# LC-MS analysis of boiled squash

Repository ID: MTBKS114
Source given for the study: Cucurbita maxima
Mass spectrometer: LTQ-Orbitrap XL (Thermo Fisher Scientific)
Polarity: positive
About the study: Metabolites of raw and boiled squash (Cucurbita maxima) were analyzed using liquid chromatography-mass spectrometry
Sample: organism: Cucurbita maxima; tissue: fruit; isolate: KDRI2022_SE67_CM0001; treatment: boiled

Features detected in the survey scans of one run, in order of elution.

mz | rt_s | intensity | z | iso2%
305.211 | 1445 | 2.0e5 | 1 | -
724.355 | 1445 | 1.6e5 | 1 | 11
289.092 | 1445 | 1.1e5 | - | -
333.206 | 1445 | 1.1e5 | 1 | -
450.233 | 1450 | 1.5e5 | 1 | -
420.259 | 1452 | 4.6e5 | 1 | -
526.218 | 1452 | 2.3e5 | 1 | -
195.138 | 1452 | 2.0e5 | 1 | -
490.228 | 1452 | 1.3e5 | 1 | -
397.183 | 1452 | 1.2e5 | 1 | -
558.254 | 1452 | 9.8e4 | - | -
534.197 | 1452 | 9.5e4 | - | -
478.264 | 1452 | 8.2e4 | 1 | -
766.422 | 1452 | 8.1e4 | - | -
375.201 | 1452 | 7.8e4 | - | -
445.165 | 1452 | 6.8e4 | - | -
427.171 | 1453 | 9.2e4 | - | -
410.144 | 1453 | 6.9e4 | - | -
473.202 | 1453 | 6.2e4 | - | -
712.355 | 1455 | 4.5e5 | 1 | 8
689.279 | 1455 | 2.3e5 | 1 | -
468.186 | 1455 | 1.0e5 | 1 | -
366.176 | 1455 | 1.0e5 | - | -
528.280 | 1457 | 3.9e5 | 1 | -
303.159 | 1457 | 2.5e5 | 1 | -
485.213 | 1457 | 2.0e5 | 1 | -
483.222 | 1457 | 1.6e5 | 1 | -
448.218 | 1457 | 8.9e4 | 1 | -
513.244 | 1457 | 8.2e4 | - | -
221.081 | 1459 | 1.0e5 | - | -
505.204 | 1459 | 7.4e4 | 1 | -
235.184 | 1460 | 1.8e5 | - | -
235.170 | 1460 | 7.6e4 | 1 | -
424.218 | 1462 | 5.8e5 | 1 | -
452.249 | 1462 | 2.8e5 | 1 | -
428.249 | 1462 | 1.5e5 | 1 | -
389.180 | 1462 | 9.6e4 | 1 | -
429.173 | 1462 | 6.5e4 | - | -
456.280 | 1462 | 5.7e4 | - | -
383.206 | 1463 | 1.0e5 | - | -
202.144 | 1465 | 1.6e5 | 1 | -
247.201 | 1465 | 1.5e5 | 1 | -
144.982 | 1467 | 5.0e5 | - | -
526.218 | 1467 | 1.4e5 | 1 | -
476.249 | 1468 | 1.2e5 | 1 | -
448.218 | 1470 | 1.0e5 | - | -
479.189 | 1470 | 7.5e4 | 1 | -
515.248 | 1470 | 6.0e4 | 1 | -
502.264 | 1472 | 3.6e5 | 1 | -
484.275 | 1472 | 1.9e5 | 1 | -
762.318 | 1472 | 7.9e4 | 1 | -
158.003 | 1474 | 6.1e5 | - | -
512.306 | 1474 | 1.1e5 | 1 | -
144.982 | 1475 | 5.4e5 | - | -
295.102 | 1475 | 9.7e4 | - | -
445.204 | 1477 | 2.4e5 | 1 | -
392.228 | 1477 | 8.6e4 | 1 | -
415.196 | 1480 | 7.7e4 | - | -
209.117 | 1480 | 7.3e4 | - | -
455.191 | 1482 | 3.1e5 | 1 | -
500.249 | 1482 | 7.2e4 | 1 | -
235.169 | 1482 | 6.2e4 | - | -
235.174 | 1484 | 1.8e5 | - | -
144.982 | 1485 | 5.4e5 | - | -
100.112 | 1485 | 2.3e5 | - | -
515.249 | 1487 | 9.1e4 | 1 | -
646.307 | 1490 | 1.5e5 | 1 | -
1287.572 | 1490 | 8.0e4 | 1 | 27
717.254 | 1490 | 7.9e4 | 1 | -
511.203 | 1490 | 7.8e4 | - | -
723.262 | 1491 | 6.3e4 | 1 | -
235.185 | 1495 | 1.8e5 | 1 | -
144.982 | 1496 | 5.3e5 | - | -
665.282 | 1500 | 2.4e5 | 1 | 7
440.249 | 1500 | 8.8e4 | 1 | -
677.282 | 1501 | 2.5e5 | 1 | -
349.201 | 1504 | 7.4e4 | 1 | -
528.280 | 1506 | 5.9e4 | 1 | -
235.176 | 1509 | 1.7e5 | - | -
645.255 | 1509 | 7.0e4 | 1 | -
158.003 | 1516 | 4.9e5 | - | -
530.259 | 1518 | 3.1e5 | 1 | -
558.291 | 1518 | 2.1e5 | 1 | -
388.139 | 1518 | 1.0e5 | 1 | -
333.169 | 1518 | 6.3e4 | - | -
586.249 | 1519 | 6.8e4 | - | -
470.296 | 1523 | 4.5e5 | 1 | -
465.187 | 1523 | 1.1e5 | 1 | -
447.220 | 1523 | 8.1e4 | 1 | -
665.282 | 1524 | 2.0e5 | 1 | -
158.003 | 1526 | 4.8e5 | - | -
834.407 | 1529 | 9.4e4 | - | -
443.191 | 1534 | 1.3e5 | 1 | -
493.181 | 1534 | 1.0e5 | - | -
614.280 | 1534 | 7.9e4 | 1 | -
195.138 | 1534 | 6.2e4 | - | -
144.982 | 1536 | 4.5e5 | - | -
483.183 | 1536 | 1.4e5 | 1 | -
501.233 | 1536 | 1.3e5 | 1 | -
519.243 | 1536 | 9.0e4 | - | -
541.225 | 1536 | 6.8e4 | - | -
564.301 | 1538 | 4.6e5 | 1 | -
158.003 | 1539 | 5.5e5 | - | -
235.185 | 1543 | 1.9e5 | - | -
356.207 | 1543 | 1.5e5 | 1 | -
581.259 | 1544 | 3.6e5 | 1 | 6
563.249 | 1544 | 2.6e5 | 1 | -
603.241 | 1544 | 1.3e5 | 1 | -
545.238 | 1544 | 9.8e4 | 1 | -
315.195 | 1544 | 7.1e4 | - | -
333.206 | 1544 | 6.8e4 | 1 | -
235.175 | 1546 | 2.1e5 | - | -
100.112 | 1548 | 2.5e5 | - | -
722.340 | 1548 | 1.5e5 | 1 | -
659.271 | 1548 | 9.9e4 | 1 | -
494.296 | 1548 | 8.8e4 | - | -
699.263 | 1548 | 7.0e4 | 1 | -
466.264 | 1549 | 1.2e5 | 1 | -
158.003 | 1551 | 5.6e5 | - | -
744.344 | 1551 | 8.1e4 | 1 | -
247.184 | 1554 | 3.1e5 | - | -
426.233 | 1554 | 1.8e5 | 1 | -
454.264 | 1554 | 1.4e5 | - | -
141.139 | 1554 | 6.1e4 | - | -
469.207 | 1556 | 1.0e5 | 1 | -
536.270 | 1556 | 7.7e4 | - | -
368.191 | 1558 | 8.8e4 | 1 | -
144.982 | 1561 | 5.4e5 | - | -
342.264 | 1561 | 2.4e5 | 1 | -
163.133 | 1566 | 2.9e5 | 1 | -
634.343 | 1568 | 2.6e5 | 1 | 5
679.401 | 1568 | 9.6e4 | 1 | -
455.264 | 1568 | 9.3e4 | 1 | -
672.323 | 1569 | 7.6e4 | 1 | -
500.322 | 1569 | 7.1e4 | 1 | -
616.260 | 1574 | 4.3e5 | 1 | -
599.233 | 1574 | 2.3e5 | 1 | -
644.291 | 1574 | 2.3e5 | 1 | -
477.212 | 1577 | 2.8e5 | 1 | -
495.222 | 1577 | 1.8e5 | 1 | -
679.257 | 1577 | 1.8e5 | 1 | -
441.191 | 1577 | 1.1e5 | 1 | -
459.201 | 1577 | 6.5e4 | 1 | -
393.154 | 1577 | 5.8e4 | - | -
651.302 | 1584 | 2.6e5 | 1 | 7
696.360 | 1584 | 1.0e5 | 1 | -
158.003 | 1586 | 5.6e5 | - | -
442.264 | 1586 | 8.1e4 | 1 | -
498.223 | 1586 | 6.8e4 | 1 | -
146.980 | 1588 | 3.0e5 | - | -
694.271 | 1591 | 7.8e4 | 1 | -
235.191 | 1591 | 7.4e4 | 1 | -
651.302 | 1601 | 1.9e5 | 1 | -
236.178 | 1603 | 1.3e5 | - | -
645.256 | 1609 | 6.9e4 | 1 | -
235.184 | 1611 | 2.1e5 | 1 | -
235.175 | 1611 | 1.9e5 | - | -
280.248 | 1613 | 3.5e5 | 1 | -
224.186 | 1613 | 3.5e5 | 1 | -
235.175 | 1613 | 1.6e5 | - | -
216.159 | 1614 | 2.5e5 | 1 | -
371.149 | 1614 | 1.8e5 | 1 | -
261.217 | 1614 | 1.4e5 | 1 | -
198.149 | 1614 | 6.5e4 | - | -
252.223 | 1614 | 5.9e4 | - | -
209.154 | 1622 | 2.0e5 | 1 | -
538.218 | 1622 | 2.0e5 | 1 | -
572.306 | 1624 | 7.3e4 | 1 | -
544.275 | 1626 | 1.6e5 | 1 | 16
365.196 | 1626 | 1.0e5 | 1 | -
649.287 | 1633 | 6.9e4 | 1 | -
540.612 | 1636 | 4.2e5 | 3 | -
551.351 | 1636 | 6.5e4 | 2 | -
341.138 | 1638 | 7.1e4 | - | -
619.276 | 1640 | 1.3e5 | 1 | -
235.170 | 1640 | 6.8e4 | - | -
171.149 | 1642 | 3.9e5 | - | -
146.980 | 1643 | 3.3e5 | - | -
209.081 | 1643 | 1.4e5 | 1 | -
173.030 | 1645 | 1.2e5 | - | -
132.004 | 1647 | 2.1e5 | - | -
296.243 | 1654 | 7.5e4 | 1 | -
100.112 | 1657 | 2.2e5 | - | -
195.088 | 1659 | 3.8e5 | - | -
235.174 | 1660 | 1.8e5 | - | -
266.196 | 1660 | 1.3e5 | 1 | -
179.070 | 1660 | 7.3e4 | - | -
146.980 | 1665 | 2.8e5 | - | -
235.174 | 1684 | 1.5e5 | - | -
633.292 | 1686 | 2.8e5 | 1 | 7
678.350 | 1686 | 1.7e5 | 1 | 9
488.285 | 1687 | 7.3e4 | - | -
372.165 | 1689 | 1.2e5 | 1 | -
337.128 | 1689 | 1.0e5 | 1 | -
524.212 | 1692 | 6.1e4 | - | -
128.143 | 1695 | 5.7e4 | - | -
235.175 | 1702 | 1.4e5 | - | -
235.170 | 1704 | 6.3e4 | - | -
255.065 | 1705 | 1.8e5 | 1 | -
141.959 | 1705 | 1.6e5 | - | -
144.982 | 1707 | 5.4e5 | - | -
146.980 | 1708 | 2.6e5 | - | -
308.269 | 1710 | 1.8e5 | 1 | -
235.188 | 1710 | 6.0e4 | - | -
116.107 | 1713 | 1.1e5 | - | -
167.013 | 1716 | 7.4e4 | - | -
125.986 | 1718 | 6.5e4 | - | -
146.980 | 1720 | 2.2e5 | - | -
144.982 | 1725 | 5.1e5 | - | -
146.980 | 1733 | 2.2e5 | - | -
275.215 | 1734 | 2.0e5 | - | -
235.191 | 1734 | 6.6e4 | 1 | -
235.168 | 1736 | 7.2e4 | 1 | -
182.985 | 1738 | 1.7e5 | 1 | -
574.286 | 1739 | 1.0e5 | 1 | -
144.982 | 1743 | 5.2e5 | - | -
235.175 | 1747 | 1.6e5 | - | -
235.169 | 1749 | 6.0e4 | 1 | -
230.175 | 1757 | 1.5e5 | 1 | -
275.233 | 1757 | 7.6e4 | 1 | -
144.982 | 1763 | 4.9e5 | - | -
637.225 | 1770 | 6.7e4 | 1 | -
144.982 | 1775 | 5.3e5 | - | -
146.980 | 1776 | 2.4e5 | - | -
209.154 | 1781 | 9.1e4 | 1 | -
235.190 | 1784 | 6.6e4 | 1 | -
370.306 | 1788 | 6.9e4 | 1 | -
144.982 | 1802 | 4.5e5 | - | -
235.169 | 1802 | 6.0e4 | - | -
235.174 | 1810 | 1.6e5 | - | -
235.174 | 1820 | 1.8e5 | - | -
235.192 | 1827 | 7.2e4 | - | -
235.175 | 1828 | 1.7e5 | - | -
144.982 | 1830 | 4.9e5 | - | -
645.292 | 1830 | 8.0e4 | 1 | -
1148.761 | 1841 | 3.1e5 | - | -
235.184 | 1843 | 2.8e5 | 1 | -
235.175 | 1843 | 2.6e5 | - | -
235.169 | 1850 | 8.5e4 | 1 | -
195.088 | 1851 | 2.9e5 | - | -
144.982 | 1860 | 5.6e5 | - | -
158.003 | 1860 | 2.6e5 | - | -
146.980 | 1860 | 2.6e5 | - | -
1149.764 | 1861 | 8.1e4 | - | -
171.149 | 1870 | 2.5e5 | - | -
603.183 | 1870 | 5.7e4 | 1 | -
235.184 | 1873 | 3.2e5 | - | -
235.176 | 1873 | 2.9e5 | - | -
378.042 | 1873 | 7.0e4 | 1 | 68
376.029 | 1873 | 5.8e4 | - | -
144.982 | 1881 | 5.4e5 | - | -
171.149 | 1883 | 2.4e5 | - | -
158.003 | 1883 | 2.4e5 | - | -
146.980 | 1895 | 2.7e5 | - | -
144.982 | 1896 | 5.6e5 | - | -
244.191 | 1896 | 2.8e5 | 1 | -
820.979 | 1896 | 1.5e5 | - | -
289.248 | 1896 | 6.8e4 | 1 | -
226.180 | 1896 | 5.8e4 | - | -
235.169 | 1908 | 7.5e4 | - | -
235.191 | 1908 | 6.6e4 | 1 | -
274.274 | 1912 | 1.3e5 | 1 | -
195.088 | 1917 | 3.1e5 | - | -
365.196 | 1920 | 7.2e4 | 1 | -
410.253 | 1922 | 6.7e4 | 1 | -
378.044 | 1922 | 6.7e4 | - | -
230.248 | 1922 | 6.4e4 | - | -
235.175 | 1924 | 2.0e5 | - | -
235.170 | 1924 | 6.2e4 | - | -
144.982 | 1931 | 6.0e5 | - | -
102.128 | 1953 | 5.2e5 | - | -
235.169 | 1954 | 7.3e4 | 1 | -
146.980 | 1956 | 3.0e5 | - | -
235.175 | 1956 | 1.7e5 | - | -
812.991 | 1961 | 3.4e5 | - | -
235.192 | 1968 | 7.3e4 | - | -
817.989 | 1970 | 2.8e5 | 1 | -
813.994 | 1970 | 1.1e5 | - | -
430.243 | 1971 | 7.2e4 | 1 | -
235.188 | 1977 | 8.1e4 | - | -
144.982 | 1978 | 5.4e5 | - | -
102.128 | 1978 | 4.7e5 | - | -
200.237 | 1983 | 1.3e5 | 1 | -
316.284 | 1990 | 2.4e5 | 1 | -
818.982 | 1992 | 4.2e5 | - | -
146.980 | 1992 | 3.0e5 | - | -
235.175 | 1992 | 1.8e5 | - | -
258.243 | 1998 | 7.2e4 | 1 | -
551.351 | 2003 | 6.5e4 | 2 | -
540.946 | 2005 | 4.3e5 | - | -
627.281 | 2005 | 1.6e5 | 1 | -
880.700 | 2005 | 6.7e4 | - | -
541.615 | 2005 | 6.6e4 | - | -
880.499 | 2005 | 6.1e4 | - | -
342.133 | 2009 | 1.1e5 | 1 | -
1144.885 | 2010 | 6.7e4 | - | -
1144.635 | 2012 | 6.9e4 | 2 | -
480.984 | 2015 | 2.6e5 | - | -
815.991 | 2015 | 2.6e5 | - | -
478.986 | 2015 | 2.0e5 | - | -
235.169 | 2015 | 8.0e4 | - | -
195.088 | 2017 | 3.4e5 | - | -
482.981 | 2017 | 1.5e5 | 1 | 21
214.253 | 2025 | 2.6e5 | 1 | -
418.298 | 2027 | 5.8e4 | - | -
610.211 | 2032 | 6.1e4 | - | -
819.986 | 2033 | 1.5e5 | - | -
612.208 | 2033 | 5.8e4 | - | -
102.128 | 2035 | 5.4e5 | - | -
146.980 | 2035 | 3.1e5 | - | -
889.502 | 2035 | 7.5e4 | - | -
102.128 | 2042 | 5.4e5 | - | -
464.421 | 2042 | 2.5e5 | 1 | -
235.175 | 2042 | 2.3e5 | - | -
459.488 | 2042 | 2.0e5 | 1 | -
541.281 | 2043 | 2.0e5 | - | -
856.454 | 2045 | 9.1e4 | 1 | -
171.149 | 2050 | 2.6e5 | - | -
235.184 | 2052 | 2.2e5 | - | -
889.101 | 2052 | 6.7e4 | - | -
228.269 | 2055 | 7.1e4 | - | -
235.192 | 2058 | 7.4e4 | 1 | -
889.301 | 2058 | 7.0e4 | - | -
235.175 | 2061 | 1.8e5 | - | -
235.169 | 2061 | 7.5e4 | 1 | -
236.178 | 2063 | 1.4e5 | - | -
235.188 | 2064 | 1.1e5 | - | -
269.096 | 2066 | 1.3e5 | - | -
269.072 | 2067 | 3.9e5 | 1 | -
307.037 | 2067 | 3.3e5 | 1 | 6
269.069 | 2067 | 2.2e5 | 1 | -
269.106 | 2067 | 8.0e4 | - | -
182.517 | 2067 | 7.9e4 | 2 | -
269.046 | 2067 | 6.6e4 | - | -
269.053 | 2067 | 6.4e4 | - | -
342.170 | 2069 | 4.9e5 | 1 | -
644.112 | 2069 | 2.3e5 | 1 | 90
430.077 | 2069 | 1.6e5 | 2 | -
270.078 | 2069 | 1.5e5 | - | -
564.114 | 2069 | 1.4e5 | 2 | -
556.128 | 2069 | 1.4e5 | 2 | -
288.054 | 2069 | 1.4e5 | 2 | -
268.073 | 2069 | 1.3e5 | - | -
296.040 | 2069 | 1.2e5 | 2 | -
422.091 | 2069 | 1.1e5 | 2 | -
599.129 | 2069 | 1.1e5 | 1 | 33
575.110 | 2069 | 7.8e4 | 1 | -
269.088 | 2071 | 4.5e5 | 1 | 96
269.066 | 2071 | 2.0e5 | 1 | -
269.094 | 2071 | 1.8e5 | 1 | -
269.101 | 2071 | 1.5e5 | 1 | -
269.060 | 2071 | 1.4e5 | - | -
369.005 | 2071 | 1.1e5 | 1 | -
269.098 | 2071 | 1.1e5 | 1 | -
269.058 | 2071 | 1.0e5 | - | -
376.000 | 2071 | 9.2e4 | 1 | 44
269.104 | 2071 | 8.2e4 | - | -
269.051 | 2071 | 6.0e4 | - | -
648.106 | 2071 | 5.9e4 | 1 | -
269.063 | 2072 | 1.1e5 | 1 | -
899.336 | 2073 | 9.2e4 | - | -
195.044 | 2073 | 7.9e4 | - | -
144.982 | 2075 | 5.9e5 | - | -
1020.339 | 2080 | 6.6e4 | - | -
235.175 | 2083 | 2.0e5 | - | -
856.454 | 2083 | 1.2e5 | 1 | 10
298.274 | 2091 | 4.3e5 | 1 | -
360.196 | 2091 | 1.3e5 | 1 | 42
235.192 | 2092 | 8.1e4 | - | -
235.169 | 2092 | 7.3e4 | - | -
320.182 | 2099 | 9.2e4 | - | -
247.093 | 2101 | 1.9e5 | 1 | 8
349.201 | 2101 | 1.7e5 | 1 | -
820.979 | 2107 | 1.3e5 | 1 | -
817.989 | 2109 | 2.3e5 | 1 | -
812.991 | 2111 | 3.1e5 | - | -
235.169 | 2111 | 7.1e4 | - | -
819.986 | 2116 | 1.3e5 | - | -
813.994 | 2116 | 9.7e4 | - | -
102.128 | 2117 | 4.2e5 | - | -
235.174 | 2117 | 2.1e5 | - | -
199.133 | 2124 | 1.5e5 | 1 | -
171.149 | 2129 | 2.5e5 | - | -
818.982 | 2131 | 4.0e5 | - | -
223.064 | 2131 | 1.3e5 | - | -
378.045 | 2131 | 5.7e4 | - | -
146.980 | 2132 | 3.3e5 | - | -
275.215 | 2132 | 7.3e4 | - | -
235.187 | 2134 | 1.3e5 | - | -
144.982 | 2136 | 6.0e5 | - | -
228.196 | 2136 | 8.8e4 | 1 | -
102.128 | 2142 | 3.7e5 | - | -
235.169 | 2144 | 9.2e4 | - | -
815.992 | 2149 | 2.3e5 | - | -
858.469 | 2154 | 6.3e4 | 1 | -
235.186 | 2159 | 2.5e5 | 1 | -
235.185 | 2159 | 2.3e5 | 1 | -
235.175 | 2159 | 2.1e5 | - | -
146.980 | 2161 | 3.5e5 | - | -
102.128 | 2172 | 3.2e5 | - | -
